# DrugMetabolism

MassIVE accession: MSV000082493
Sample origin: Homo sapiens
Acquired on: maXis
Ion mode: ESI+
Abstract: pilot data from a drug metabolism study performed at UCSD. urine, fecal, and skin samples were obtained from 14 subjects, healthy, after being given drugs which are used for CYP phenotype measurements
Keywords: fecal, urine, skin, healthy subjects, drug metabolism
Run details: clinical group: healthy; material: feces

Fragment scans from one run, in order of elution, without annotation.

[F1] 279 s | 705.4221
[705.4207,999],
[702.9437,118],
[365.1356,95],
[703.4499,83],
[133.0825,42],
[291.2363,24],
[221.1369,24],
[89.0558,22],
[177.1129,19],
[702.4175,18],
[247.2005,18],
[166.0878,17],
[407.2065,15],
[366.1415,14]

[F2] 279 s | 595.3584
[595.3568,999],
[592.8716,50],
[133.0834,38],
[89.0559,37],
[593.3807,34],
[177.1115,28],
[592.3474,22],
[155.0966,19],
[584.8709,18],
[291.2310,18],
[584.3657,16],
[199.1241,15],
[247.2060,15],
[121.0611,12]

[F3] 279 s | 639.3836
[639.3830,999],
[636.9012,72],
[637.4070,68],
[133.0838,39],
[89.0557,26],
[291.2342,23],
[177.1114,19],
[636.3685,17],
[247.2062,16],
[199.1246,15],
[221.1410,14],
[188.1008,14],
[628.8902,14],
[155.0967,12]

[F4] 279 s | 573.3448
[573.3434,999],
[133.0837,38],
[570.8625,38],
[177.1108,32],
[89.0559,30],
[221.1402,25],
[571.3528,25],
[570.3364,24],
[291.2305,19],
[199.1245,18],
[570.6697,17],
[247.2065,14],
[562.3497,13],
[166.0908,12]

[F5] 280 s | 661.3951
[661.3954,999],
[658.9174,94],
[659.4147,63],
[133.0835,37],
[89.0543,32],
[291.2354,26],
[188.1011,26],
[177.1112,25],
[658.3882,22],
[166.0877,20],
[658.7102,18],
[651.4052,13],
[144.0743,13],
[628.3938,12]

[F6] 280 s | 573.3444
[573.3434,999],
[570.8649,56],
[571.3615,48],
[133.0833,34],
[570.3350,31],
[89.0546,29],
[570.6675,25],
[177.1095,25],
[562.8593,21],
[562.3511,18],
[571.0041,15],
[247.2047,15],
[188.1013,14],
[291.2305,14]

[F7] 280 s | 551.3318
[551.3303,999],
[548.8527,43],
[133.0836,41],
[89.0552,25],
[549.3483,24],
[177.1090,24],
[540.3430,19],
[221.1401,18],
[548.3192,17],
[121.0611,14],
[155.0952,14],
[188.1033,13],
[291.2366,13],
[165.0890,13]

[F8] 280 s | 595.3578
[595.3563,999],
[592.8737,64],
[133.0822,34],
[593.3737,34],
[89.0553,25],
[592.3485,24],
[247.2043,22],
[199.1255,20],
[177.1087,17],
[584.8572,17],
[291.2346,15],
[254.1420,13],
[210.1182,11],
[521.8037,10]

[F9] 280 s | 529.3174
[529.3171,999],
[133.0832,44],
[526.3075,40],
[199.1238,36],
[89.0549,34],
[527.3293,31],
[177.1141,31],
[526.6401,30],
[526.8203,29],
[221.1382,25],
[526.9796,24],
[166.0893,19],
[291.2318,18],
[85.0964,16]

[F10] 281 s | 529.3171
[529.3170,999],
[133.0834,54],
[526.3076,37],
[177.1096,34],
[527.3124,32],
[526.6434,28],
[455.2569,26],
[526.8450,25],
[526.9752,25],
[89.0551,22],
[85.0965,21],
[291.2262,18],
[526.8126,17],
[188.1018,16]

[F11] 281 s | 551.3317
[551.3305,999],
[133.0838,49],
[548.8455,30],
[121.0614,29],
[155.0972,25],
[549.3499,25],
[177.1089,22],
[89.0559,20],
[85.0956,20],
[540.3398,17],
[247.1988,15],
[407.2001,15],
[291.2302,13],
[199.1259,12]

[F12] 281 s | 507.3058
[507.3038,999],
[133.0835,45],
[504.2936,45],
[505.3092,39],
[89.0559,35],
[155.0964,25],
[504.8063,23],
[291.2321,21],
[221.1406,20],
[124.0785,14],
[247.2073,13],
[265.1681,13],
[339.2915,13],
[177.1087,12]

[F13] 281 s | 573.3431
[573.3431,999],
[571.0016,85],
[570.6697,76],
[133.0834,73],
[571.3361,63],
[570.8642,62],
[177.1122,41],
[165.0887,23],
[562.3595,22],
[243.1504,20],
[570.3306,18],
[221.1371,18],
[166.0900,17],
[85.0967,17]

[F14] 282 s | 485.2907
[485.2904,999],
[482.2827,66],
[133.0825,58],
[482.7847,31],
[89.0548,27],
[121.0623,19],
[221.1362,15],
[411.2468,15],
[474.3050,15],
[401.1627,13],
[85.0949,13],
[165.0835,12],
[482.9506,12],
[177.1194,12]

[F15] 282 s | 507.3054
[507.3040,999],
[177.1093,35],
[496.3080,30],
[504.2953,27],
[133.0795,25],
[247.2099,25],
[149.0574,24],
[505.3282,23],
[505.2988,23],
[89.0538,23],
[504.7932,22],
[221.1342,20],
[121.0610,18],
[188.1000,18]

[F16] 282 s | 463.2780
[463.2766,999],
[121.0613,46],
[133.0850,38],
[460.7730,35],
[127.1489,31],
[165.0875,28],
[89.0546,27],
[177.1068,25],
[461.2982,24],
[188.1065,21],
[87.0371,20],
[461.7669,20],
[461.2612,17],
[267.0774,17]

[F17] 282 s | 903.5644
[903.5651,999],
[899.6045,21],
[901.5045,21],
[817.4505,17],
[900.6160,13],
[779.4560,13],
[901.6232,13],
[573.8338,11],
[697.7112,11],
[627.8796,11],
[293.2122,10],
[336.2551,10],
[901.2628,10],
[770.0328,9]

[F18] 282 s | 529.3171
[529.3173,999],
[526.6423,129],
[526.9783,123],
[527.3092,58],
[527.6412,35],
[177.1110,29],
[133.0799,29],
[89.0551,27],
[526.8329,24],
[233.0744,21],
[166.0932,21],
[526.3088,20],
[127.1440,19],
[209.1197,18]

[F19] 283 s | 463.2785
[463.2783,999],
[461.2724,44],
[460.2646,38],
[177.1133,29],
[460.7690,28],
[389.2180,23],
[435.1556,23],
[291.2328,23],
[113.1255,21],
[232.1157,20],
[237.1088,18],
[245.1774,17],
[127.1099,16],
[203.1828,16]

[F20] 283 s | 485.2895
[485.2914,999],
[341.3057,97],
[482.8078,88],
[482.9575,76],
[483.2844,74],
[89.0562,68],
[483.3375,62],
[221.1377,40],
[121.0626,38],
[419.1879,37],
[124.0724,36],
[166.0846,36],
[133.0839,32],
[85.0938,32]

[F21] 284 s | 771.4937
[771.4857,999],
[769.3573,37],
[337.0966,19],
[768.5438,17],
[768.7996,13],
[768.8538,13],
[734.9366,11],
[769.7017,11],
[767.5787,10],
[334.6817,10],
[683.3880,10],
[769.4753,10],
[243.1467,9],
[767.5184,9]

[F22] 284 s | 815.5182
[815.5137,999],
[513.2590,34],
[813.4933,26],
[812.5850,23],
[640.3995,20],
[811.5586,18],
[811.5095,16],
[536.2214,14],
[514.2913,14],
[331.1838,14],
[99.1120,13],
[279.2387,13],
[344.2352,13],
[518.3184,13]

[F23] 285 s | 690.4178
[690.4190,999],
[687.9373,119],
[379.1505,111],
[199.1237,68],
[177.1118,66],
[688.4358,66],
[221.1397,62],
[337.1082,56],
[658.3803,46],
[124.0780,44],
[232.1286,42],
[687.4063,42],
[466.2228,35],
[141.1674,32]

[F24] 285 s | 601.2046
[601.2041,999],
[381.0930,43],
[133.0845,29],
[233.0755,26],
[598.4105,25],
[89.0558,21],
[479.1603,20],
[599.3790,19],
[271.1524,18],
[337.1040,17],
[265.1646,16],
[199.1219,15],
[599.3540,15],
[382.0987,15]

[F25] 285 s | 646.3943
[646.3921,999],
[337.1018,115],
[345.2339,115],
[644.4222,72],
[133.0805,71],
[644.0136,61],
[89.0530,57],
[643.4660,44],
[175.0946,44],
[243.1555,41],
[305.2432,40],
[177.0927,33],
[221.1518,33],
[498.3394,33]

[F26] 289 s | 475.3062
[475.3071,999],
[177.1085,56],
[472.7979,36],
[473.3521,30],
[472.3191,28],
[102.0629,25],
[199.1301,23],
[221.1379,23],
[155.0986,22],
[464.3177,22],
[85.0971,21],
[144.0763,21],
[421.2317,17],
[89.0549,16]

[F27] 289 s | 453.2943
[453.2935,999],
[177.1084,40],
[124.0777,39],
[133.0829,31],
[89.0541,27],
[188.1057,19],
[166.0873,16],
[450.7840,16],
[221.1364,13],
[122.0671,11],
[225.0747,11],
[451.3052,11],
[223.0624,10],
[295.2321,10]

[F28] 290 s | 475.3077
[475.3060,999],
[473.3482,64],
[133.0840,51],
[85.0974,44],
[472.2980,31],
[472.7971,25],
[210.1180,22],
[89.0572,22],
[177.1110,18],
[384.2363,16],
[443.3095,15],
[373.2214,14],
[144.0758,12],
[155.0962,12]

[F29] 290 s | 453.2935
[453.2945,999],
[133.0817,32],
[89.0536,27],
[450.7860,23],
[251.0646,19],
[85.0977,15],
[221.1357,12],
[188.1028,11],
[351.1956,11],
[450.2927,10],
[177.1166,9],
[80.0469,9],
[428.5098,9],
[147.1117,9]

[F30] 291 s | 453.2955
[453.2928,999],
[133.0838,47],
[450.7790,24],
[177.1092,18],
[232.1283,17],
[113.1290,13],
[221.1378,13],
[188.0985,10],
[237.1104,9],
[87.0348,9],
[89.0533,9],
[144.0779,9],
[124.0795,9],
[171.1162,8]

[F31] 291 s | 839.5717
[839.5692,999],
[837.5552,39],
[835.6189,17],
[475.3100,10],
[836.6105,9],
[837.6211,6],
[837.4608,6],
[237.1320,6]

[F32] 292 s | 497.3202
[497.3200,999],
[155.0087,97],
[229.0464,46],
[133.0828,36],
[89.0564,32],
[144.0749,30],
[495.3080,24],
[494.8441,21],
[221.1380,21],
[486.3333,21],
[113.1275,19],
[177.1090,18],
[265.1687,18],
[173.0191,17]

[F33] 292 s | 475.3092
[475.3069,999],
[133.0828,34],
[155.1003,22],
[89.0567,20],
[464.3192,13],
[177.1134,12],
[472.8292,12],
[373.2141,12],
[472.2941,11],
[276.1524,9],
[473.3455,9],
[210.1150,9],
[472.7941,9],
[199.1241,8]

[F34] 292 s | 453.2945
[453.2938,999],
[89.0554,51],
[133.0837,38],
[450.7855,27],
[177.1066,25],
[351.1996,11],
[450.2914,11],
[80.0488,9],
[254.1369,9],
[124.0779,9],
[190.1160,9],
[221.1254,8],
[113.1324,7],
[120.0766,7]

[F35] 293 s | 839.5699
[839.5704,999],
[836.6154,15],
[133.0819,9],
[837.5649,8],
[835.6137,7],
[501.2598,6],
[503.2667,5]

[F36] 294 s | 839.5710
[839.5697,999],
[835.6202,21],
[836.6327,6],
[501.2510,6]

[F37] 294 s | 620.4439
[620.4436,999],
[321.2408,99],
[540.0032,79],
[477.9886,26],
[322.2418,23],
[393.9705,22],
[413.9739,20],
[331.9543,16]

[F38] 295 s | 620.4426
[620.4437,999],
[540.0076,63],
[325.1987,25],
[558.0149,21],
[331.9561,19],
[475.9895,18],
[477.9909,18],
[321.2377,13]

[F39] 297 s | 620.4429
[620.4431,999],
[540.0054,38]

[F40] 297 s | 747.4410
[445.2328,999],
[446.2374,269],
[447.2346,52],
[133.0828,29],
[389.1689,22],
[177.1115,21],
[221.1407,18],
[183.2133,17],
[685.5212,16],
[729.5327,14],
[161.1161,11],
[259.0342,10]

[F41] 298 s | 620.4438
[620.4424,999],
[540.0074,41]

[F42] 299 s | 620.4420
[620.4432,999],
[540.0071,67],
[558.0165,30],
[455.9908,18],
[413.9742,15]

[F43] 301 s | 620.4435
[620.4426,999],
[540.0062,40],
[558.0193,16],
[477.9921,15]

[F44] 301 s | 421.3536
[421.3556,999],
[239.1490,881],
[133.0829,789],
[89.0551,612],
[85.0957,270],
[177.1139,191],
[195.1208,103],
[271.2623,102],
[127.1453,99],
[183.2034,91],
[141.1626,80],
[221.1479,68],
[113.1290,62],
[237.0571,61]

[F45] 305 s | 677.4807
[677.4792,999],
[365.1391,116],
[337.1121,52],
[337.0661,42],
[133.9802,30],
[619.4361,27],
[675.4166,24],
[335.1817,23],
[338.1060,23],
[675.4475,23],
[249.1460,20],
[674.5358,19],
[315.2272,18],
[311.2607,18]

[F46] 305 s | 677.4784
[677.4814,999],
[365.1359,184],
[337.1026,145],
[366.1474,76],
[674.4000,30],
[337.1606,28],
[310.1829,25],
[675.3842,25],
[366.0954,24],
[674.5102,23],
[133.0820,22],
[351.2501,22],
[371.2861,22],
[656.3762,22]

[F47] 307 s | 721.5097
[721.5049,999],
[713.4843,25],
[719.5320,22],
[718.5547,18],
[157.0476,17],
[386.2428,17],
[588.0524,17],
[307.2797,17],
[365.1365,16],
[718.3922,16],
[224.1348,16],
[704.0504,16],
[719.0672,16],
[143.0831,15]

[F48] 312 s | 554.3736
[554.3730,999],
[551.6347,271],
[337.1097,62],
[288.8851,61],
[200.1797,54],
[157.0971,52],
[181.1173,50],
[365.2353,50],
[499.2665,49],
[175.1313,45],
[327.2327,45],
[463.2240,45],
[551.8895,45],
[241.1667,43]

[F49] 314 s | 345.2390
[345.2432,999],
[163.0723,159],
[284.3011,52],
[129.0532,50],
[98.1015,45],
[138.8203,43],
[231.1740,43],
[121.0607,41],
[201.1167,41],
[155.0247,39],
[237.2248,38],
[292.2964,36],
[297.2728,34],
[341.7275,34]

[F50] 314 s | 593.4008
[411.3649,999],
[593.4044,498],
[590.4355,446],
[412.3641,338],
[591.4323,121],
[393.3531,73],
[413.3752,59],
[591.3903,52],
[267.2007,39],
[411.1733,39],
[157.0985,38],
[429.3719,34],
[209.1567,31],
[411.2962,31]

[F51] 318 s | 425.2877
[425.2881,999],
[180.9815,26],
[283.2424,20],
[157.0985,19],
[169.1247,18],
[367.1936,16],
[217.1928,15],
[115.0467,14],
[191.1809,14],
[123.1160,14],
[288.2032,14],
[151.1421,13],
[185.1382,13],
[405.3443,13]

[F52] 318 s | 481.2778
[481.2769,999],
[425.3390,110],
[479.3530,106],
[343.2930,93],
[443.3200,90],
[479.4022,78],
[443.3606,76],
[443.2679,57],
[479.3164,57],
[425.2320,56],
[159.0428,50],
[465.3744,50],
[444.3556,48],
[478.3195,48]

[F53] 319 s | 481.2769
[481.2802,999],
[443.3536,175],
[479.2688,175],
[365.1349,90],
[479.3482,87],
[176.0853,83],
[197.1844,76],
[142.9321,69],
[293.1814,69],
[391.1205,69],
[218.1654,67],
[304.2021,67],
[210.1469,64],
[337.1057,62]

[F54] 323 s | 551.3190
[551.3201,999],
[549.3002,136],
[549.3954,47],
[549.3721,41],
[477.2277,36],
[547.9724,35],
[317.2039,31],
[298.3559,28],
[355.0688,28],
[494.4106,26],
[221.1377,25],
[455.3546,25],
[81.0143,23],
[253.0724,23]

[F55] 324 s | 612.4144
[612.4139,999],
[609.3298,234],
[411.3636,78],
[553.2719,72],
[399.2363,57],
[610.3915,57],
[609.9512,53],
[586.3695,51],
[124.1149,49],
[609.9041,49],
[444.0732,46],
[485.3545,43],
[594.1652,43],
[603.0253,43]

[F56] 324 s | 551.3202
[551.3215,999],
[549.3048,121],
[549.3413,51],
[549.4629,48],
[371.1003,42],
[477.2395,39],
[549.2343,35],
[299.1447,32],
[298.3480,31],
[274.1280,30],
[449.2506,29],
[451.2673,29],
[315.2932,28],
[335.1172,27]

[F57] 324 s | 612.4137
[612.4120,999],
[610.4225,102],
[609.3345,89],
[609.4244,70],
[605.0561,44],
[609.3763,44],
[186.1157,41],
[337.0990,41],
[175.1274,39],
[411.3788,38],
[449.3635,36],
[215.9914,34],
[127.1121,31],
[551.3537,30]

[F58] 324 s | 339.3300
[337.1050,999],
[337.1641,46],
[222.2311,32],
[126.0842,27],
[171.1397,27],
[291.2117,21],
[153.1362,20],
[303.2956,20],
[297.1137,18],
[109.0950,15],
[219.0269,15]

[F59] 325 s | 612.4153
[612.4156,999],
[609.3809,55],
[609.4261,40],
[540.0811,35],
[117.0890,34],
[283.2655,33],
[337.1107,33],
[610.5739,33],
[195.1342,32],
[571.2624,27],
[302.2141,26],
[610.6119,26],
[369.2305,25],
[502.0219,23]

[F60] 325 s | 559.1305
[559.1310,999],
[557.4594,37],
[557.3770,35],
[225.0758,32],
[224.0562,29],
[357.0679,29],
[283.0476,29],
[556.4392,24],
[384.3337,24],
[181.0235,23],
[287.0135,23],
[444.1045,21],
[223.0774,21],
[261.1673,21]
